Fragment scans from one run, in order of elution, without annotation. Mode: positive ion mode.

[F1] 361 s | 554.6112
185.1648 67
199.1807 310
211.1451 46
213.1224 58
213.1601 89
221.1292 50
227.1759 943
228.1797 129
229.1552 289
230.1575 83
281.2270 65
326.2435 999
327.2486 62
342.2377 47
411.3331 71
422.7288 65
439.3232 131
455.3527 50
491.3246 46
493.7880 60
500.8914 295
501.2229 230
501.5577 272
501.8893 151
502.2241 107
502.5524 83
502.8900 65
507.5659 54
518.2593 80
550.9708 58

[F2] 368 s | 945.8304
159.0287 67
205.1590 62
219.1756 59
363.3044 51
381.3147 102
409.3470 65
421.3456 588
422.3481 250
423.3576 62
439.3559 999
440.3601 408
441.3649 55
457.3660 174
458.3691 57
501.5558 92
506.2215 902
506.5547 754
506.8890 588
507.2213 368
507.5541 408
507.8857 215
511.2209 54
535.3741 58
553.7786 59
571.3967 101
572.3960 50
589.4051 71
597.3771 108
615.3892 84
758.8255 341
759.3284 293
759.8248 269
760.3267 179
760.8247 139
761.3287 68
761.8232 64

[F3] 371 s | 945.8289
163.0608 60
215.1806 49
219.1743 62
221.1891 68
231.1124 58
233.1913 69
245.1895 93
273.0623 58
381.3129 147
382.3154 50
403.3347 122
405.3517 83
409.3451 70
421.3453 948
422.3494 329
423.3596 168
424.3638 47
439.3559 999
440.3588 430
441.3668 189
456.3539 56
457.3673 232
458.3688 110
509.7534 55
535.3823 63
553.3844 67
571.3968 174
572.4001 87
579.3687 63
597.3796 90
598.3849 51
615.3865 53
617.3087 55
745.3488 71
758.8241 60
759.8229 86

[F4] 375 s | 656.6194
166.0857 86
176.1082 104
187.1451 82
215.1397 432
216.1417 104
221.1287 558
222.1305 76
231.1131 981
232.1163 98
243.1336 788
244.1370 178
249.1236 771
250.1254 121
277.1184 865
278.1217 108
295.1285 355
296.1312 93
316.2024 71
344.1959 999
345.1998 239
360.1556 76
362.2083 271
378.1671 108
390.1997 89
408.2119 295
409.2160 95
463.2544 183
473.2385 98
491.2504 475
492.2534 138
506.8943 94
509.2585 78
550.8212 81
585.8455 111
628.3207 82
638.3179 82

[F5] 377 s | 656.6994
176.1062 69
187.1442 93
215.1383 330
216.1441 54
221.1286 449
231.1131 672
232.1153 115
243.1340 823
244.1359 121
249.1237 812
250.1267 140
277.1181 845
278.1232 159
295.1290 352
296.1325 111
316.2000 48
344.1965 999
345.1999 215
362.2064 134
363.2099 72
378.1651 55
408.2116 334
409.2175 69
463.2569 221
464.2575 72
473.2393 108
491.2490 584
492.2531 132
506.8955 158
507.2274 107
507.5600 176
507.8882 112
508.2276 67
509.2600 112
550.8191 96
551.3200 78

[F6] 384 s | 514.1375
188.0711 480
189.0746 162
199.1086 110
199.1809 445
200.1843 107
205.0977 587
206.1005 108
227.1756 999
228.1773 127
238.1188 321
256.1293 530
257.1312 129
268.1397 118
276.1341 477
277.1371 108
289.6938 102
298.2123 845
299.2145 200
327.1654 130
327.2016 444
329.1819 93
329.2678 100
355.1966 588
356.2002 102
365.2872 92
369.2108 104
397.2785 187
398.2409 172
426.2325 410
468.2806 164
497.3303 112

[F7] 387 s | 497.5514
163.1489 125
167.1447 65
173.1190 75
177.1649 64
184.0762 67
215.1616 56
219.2113 566
220.2134 173
229.1796 347
237.2211 999
238.2242 246
243.1962 156
255.2316 482
256.2342 62
259.1897 76
311.2585 445
312.2614 171
329.2683 528
330.2699 131
347.2776 108
365.2915 123
479.2859 106

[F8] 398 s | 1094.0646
161.1180 60
231.0867 70
239.0916 306
253.1069 273
253.1439 69
257.1002 329
258.1041 93
259.1207 71
271.0582 61
271.1178 890
272.1215 216
275.1131 163
289.1281 417
290.1304 69
293.1224 291
303.1442 87
307.1384 456
307.1743 144
308.1443 58
308.1768 73
321.1542 999
321.1907 109
322.1562 87
381.1519 62
385.1510 57
399.1658 152
417.1741 181
431.1896 137
432.1917 58
453.1952 295
454.1970 149
467.2086 148
535.8160 68
806.1645 57
819.4276 78
949.2438 59

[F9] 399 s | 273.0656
197.0598 41
215.0701 180
216.0738 59
243.0653 148
244.0681 51
253.0498 99
271.0603 999
273.0653 46

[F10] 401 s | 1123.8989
161.0798 53
177.1119 96
239.0910 49
253.1077 76
257.1043 44
271.1168 175
285.1315 84
287.1123 49
289.1281 46
303.1429 66
321.1543 999
321.1901 355
322.1571 163
322.1963 139
323.1334 608
324.1374 114
325.1375 55
337.1830 44
365.2906 45
423.3634 68
433.1705 54
483.2042 161
498.3323 54
574.2979 54
575.2318 66
589.5511 54
604.3027 100
604.6376 76
604.9691 116
605.3033 44
759.2064 55
774.9019 59
806.6691 57
823.4346 54
840.4569 46
905.9530 83

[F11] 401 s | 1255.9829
245.1037 53
257.1011 78
271.1179 144
273.0974 184
275.1116 100
291.1097 70
293.1226 218
303.1450 95
305.0829 58
309.1182 345
321.0773 65
321.1542 999
321.1902 232
322.1579 247
323.0969 99
323.1327 595
324.1364 146
339.0919 88
405.3498 114
423.3605 631
424.3652 302
425.3680 57
441.3712 470
442.3742 241
453.1979 66
455.1756 155
481.2253 97
483.2061 235
484.2099 122
581.3831 67
599.3922 152
600.3968 131
605.4373 67
617.4012 75
618.4038 56
643.2764 55

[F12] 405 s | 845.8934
187.1678 59
219.2102 124
237.2210 301
238.2258 91
255.2318 999
256.2355 215
273.2426 330
274.2462 77
275.2496 47
291.2532 800
292.2574 94
424.3004 47
491.1845 61
560.3149 52
614.3764 95
614.8798 60
642.3323 58
746.3909 64
774.8121 52
775.4177 57
801.6659 72
804.0999 75

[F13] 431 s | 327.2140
208.9853 63
209.9915 70
235.0008 34
237.0147 53
246.9995 32
249.0146 50
273.0500 69
291.0623 999
292.0655 215
293.0566 33
309.0721 145
310.0770 33

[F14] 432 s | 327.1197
208.9835 52
209.9921 85
211.0003 55
222.9995 32
234.9986 58
237.0135 61
249.0156 38
273.0508 47
291.0615 999
292.0651 178
293.0581 112
309.0715 206
310.0776 40

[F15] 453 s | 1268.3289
161.0827 88
253.1070 191
254.1096 56
257.1003 73
271.1171 344
272.1203 61
285.1336 59
289.1266 130
290.1293 52
303.1437 76
307.1393 420
308.1412 49
321.1544 999
321.1902 239
322.1576 218
322.1934 57
323.1324 124
337.1488 52
349.2209 111
381.1527 58
413.1804 50
417.1735 55
431.1923 132
432.1957 62
467.2115 90
469.1949 46
481.2271 200
481.2586 83
641.3006 103
816.7427 55
880.6662 46
1107.5461 61
1154.5450 59
1167.5612 53
1168.5698 50
1221.9938 80

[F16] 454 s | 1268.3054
161.0800 51
245.1016 62
253.1080 93
257.1013 95
271.1172 597
272.1223 122
289.1271 187
303.1425 82
307.1385 322
308.1388 53
321.1538 999
321.1904 422
322.1578 321
322.1947 58
323.1329 73
323.1577 66
337.1501 90
399.1606 56
417.1765 73
431.1918 190
449.2013 144
463.2176 62
467.2102 185
481.2257 104
591.2588 78
627.2824 74
641.3029 107
733.5891 50
832.4254 61
913.4762 51
1107.5436 58
1167.5592 61
1181.5853 50
1225.5728 51

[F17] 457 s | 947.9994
161.0826 125
161.1172 195
177.0740 61
185.0798 57
209.0780 49
217.1075 92
221.0791 49
239.0909 105
241.1079 49
245.1009 133
253.1068 454
253.1419 132
254.1102 52
257.1014 202
271.1178 940
272.1204 116
275.1109 66
285.1374 66
289.1264 279
290.1310 103
303.1414 160
307.1382 301
307.1765 48
308.1402 78
321.1543 999
321.1903 307
322.1576 224
322.1914 89
399.1674 72
413.1839 63
431.1911 90
467.2119 71

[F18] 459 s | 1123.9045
161.0811 130
171.1381 155
177.0756 81
189.1500 112
221.0787 69
239.0916 200
245.1023 95
253.1065 276
257.1013 270
271.1171 744
272.1227 160
275.1132 92
287.1111 78
289.1277 312
293.1191 197
303.1441 97
307.1385 515
308.1415 131
321.1539 999
321.1898 195
322.1580 201
335.2043 185
337.1479 352
337.1855 197
349.2243 96
399.1635 80
413.1780 73
417.1714 80
431.1909 165
453.1933 172
467.2116 123
947.4668 117
957.5045 95
958.5135 88
961.4866 84
1121.5565 199

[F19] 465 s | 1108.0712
161.0811 48
161.1179 60
217.1069 34
239.0915 68
245.1019 48
253.1067 187
253.1438 46
254.1120 38
257.1020 59
271.1175 442
272.1216 54
285.1326 33
289.1281 210
290.1304 33
303.1428 62
307.1384 237
308.1412 49
321.1542 999
321.1900 275
322.1572 131
322.1935 72
323.1605 34
399.1633 35
431.1894 92
467.2104 50
481.2271 53

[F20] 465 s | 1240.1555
161.0810 34
161.1178 34
225.0757 35
239.0907 39
243.0867 40
245.1017 45
253.1069 129
257.1012 101
271.1173 403
272.1209 62
275.1125 74
289.1281 127
293.1229 55
303.1436 58
307.1387 271
308.1416 43
321.1547 999
321.1902 335
322.1574 167
322.1931 58
399.1627 42
403.1601 35
417.1757 36
431.1901 128
439.1801 221
440.1833 47
453.1955 44
467.2112 119
468.2157 32
481.2260 63
481.2632 68
599.2535 37
627.2839 41

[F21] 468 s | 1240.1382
161.1176 32
239.0913 33
243.0862 39
245.1015 48
253.1070 114
257.1019 77
271.1179 347
272.1210 54
275.1126 60
289.1277 124
293.1229 41
303.1437 42
307.1387 248
308.1418 36
321.1546 999
321.1904 272
322.1576 136
322.1940 37
403.1586 31
417.1738 39
431.1900 98
439.1807 212
440.1836 46
453.1952 36
467.2116 126
467.2477 31
481.2261 62
481.2626 52
599.2532 32
627.2849 34

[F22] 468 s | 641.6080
171.1383 105
245.1035 59
253.1059 72
257.1017 54
271.1186 289
289.1274 258
293.1232 65
307.1383 106
308.1385 55
321.1546 999
321.1894 133
322.1558 120
322.1963 79
399.1605 83
431.1920 168
439.1812 145
440.1836 60
454.2018 55
467.2126 132
467.2441 87
468.2148 54
481.2273 82
481.2632 105
591.2628 61
599.2520 80
627.2829 63

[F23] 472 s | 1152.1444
161.0826 68
171.1393 112
187.1315 54
189.1484 150
205.1438 336
206.1476 63
253.1062 138
255.0876 68
257.1062 76
269.1034 49
271.1179 225
272.1222 54
275.1147 50
281.1746 48
287.1155 63
289.1299 98
303.1414 65
307.1375 114
321.1536 999
322.1579 70
323.1331 516
324.1372 86
337.1484 53
349.2200 208
365.2143 84
415.1577 48
481.2286 53
483.2046 132
831.4192 50
837.4684 59
853.4005 55
903.4629 53
925.1232 60
933.4531 53

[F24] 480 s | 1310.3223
171.1384 263
189.1484 238
239.0916 251
253.1073 460
254.1098 172
257.1017 226
258.1050 74
271.1176 999
272.1202 132
275.1118 84
281.1750 156
289.1278 424
293.1221 171
307.1385 827
308.1416 153
321.1541 439
322.1567 110
335.2061 422
336.2094 134
349.2219 787
350.2244 164
381.1534 166
399.1632 180
400.1675 57
417.1748 349
418.1765 62
431.1895 318
432.1955 64
435.1862 76
453.1955 658
454.1983 157
467.2112 264
468.2166 57
495.2778 166
496.2775 78
613.2687 82

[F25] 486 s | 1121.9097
161.0801 75
171.1380 293
177.0775 80
189.1487 232
231.0876 102
239.0914 470
245.1025 216
253.1073 370
257.1020 429
258.1039 95
271.1170 995
272.1206 149
275.1118 116
281.1743 97
289.1280 384
293.1231 151
294.1248 77
303.1438 82
307.1381 680
308.1409 152
321.1548 999
322.1573 228
335.2064 279
337.1482 116
349.2212 118
381.1567 86
385.1497 79
399.1639 128
417.1748 80
431.1893 288
453.1966 416
454.1982 76
467.2130 120
748.3947 102
781.7657 77
831.4161 80

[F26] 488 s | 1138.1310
171.1385 319
177.0768 124
189.1486 298
239.0919 225
245.1021 97
253.1073 411
254.1105 100
255.0864 120
257.1024 264
271.1176 997
272.1209 90
273.0967 103
281.1750 180
289.1286 356
303.1429 87
307.1374 748
308.1405 148
309.1176 94
321.1540 999
322.1581 126
323.1337 940
324.1367 204
335.2066 94
349.2216 635
350.2237 112
365.2160 172
399.1618 109
415.1597 109
417.1753 113
431.1888 237
433.1673 103
453.1963 100
467.2109 276
469.1908 172
483.2060 162
484.2101 85

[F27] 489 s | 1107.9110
161.0813 62
161.1175 82
239.0907 52
245.1019 61
253.1067 228
253.1431 43
254.1098 37
257.1018 76
271.1177 538
272.1208 82
285.1324 34
289.1277 172
290.1307 32
303.1432 70
307.1384 263
308.1411 47
321.1545 999
321.1904 318
322.1571 154
322.1938 45
399.1637 45
431.1902 119
467.2115 88
481.2282 41

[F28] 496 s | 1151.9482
161.0812 71
171.1388 297
177.0750 53
189.1490 190
227.0899 51
239.0911 41
245.1019 42
253.1064 149
255.0861 45
257.1001 66
269.1025 60
271.1169 390
272.1206 54
273.0939 62
281.1737 126
285.1295 51
287.1111 50
289.1272 140
303.1445 74
307.1390 194
321.1542 999
322.1582 168
323.1331 622
324.1377 69
335.2082 45
337.1478 301
349.2206 338
350.2272 50
399.1632 40
413.1758 45
415.1574 51
431.1900 89
449.1977 41
482.2309 43
483.2078 116
484.2081 90

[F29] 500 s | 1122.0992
171.1386 229
172.1423 56
189.1489 140
209.0811 80
239.0909 204
240.0936 62
245.1010 130
253.1060 423
254.1096 61
257.1012 238
258.1059 68
271.1171 999
272.1199 159
275.1113 113
281.1742 106
289.1277 289
293.1224 171
307.1387 539
308.1407 97
321.1543 692
322.1586 127
335.2056 55
349.2215 332
350.2265 88
381.1542 61
382.1606 55
385.1505 75
399.1633 125
400.1668 52
417.1749 159
431.1901 174
435.1895 50
453.1949 272
454.1990 62
467.2115 172
869.3810 73

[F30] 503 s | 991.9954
161.0813 147
171.1386 553
189.1488 381
190.1522 100
239.0905 184
253.1080 313
254.1101 109
255.1092 75
257.1023 317
269.1007 154
271.1163 999
272.1203 134
275.1139 88
281.1747 214
287.1118 179
289.1279 228
290.1320 91
299.1851 81
301.1279 121
303.1443 119
307.1380 431
321.1542 596
322.1586 165
323.1339 82
337.1492 573
338.1508 111
349.2215 316
350.2249 128
397.1488 88
431.1866 84
435.1952 103
447.1836 133
509.2946 75
869.3822 321
870.3856 252
871.3914 118

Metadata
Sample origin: Sorangium cellulosum
MS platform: maXis 4G
Run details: medium: A medium; extract: culture extract; strain: So ce38; method: SPL-MS2
Title: Sorangium cellulosum So ce38 and So ceGT47, various media, auto-MS2 and SPL-MS2
Keywords: myxobacteria, Sorangium cellulosum, SPL-MS2
Accession: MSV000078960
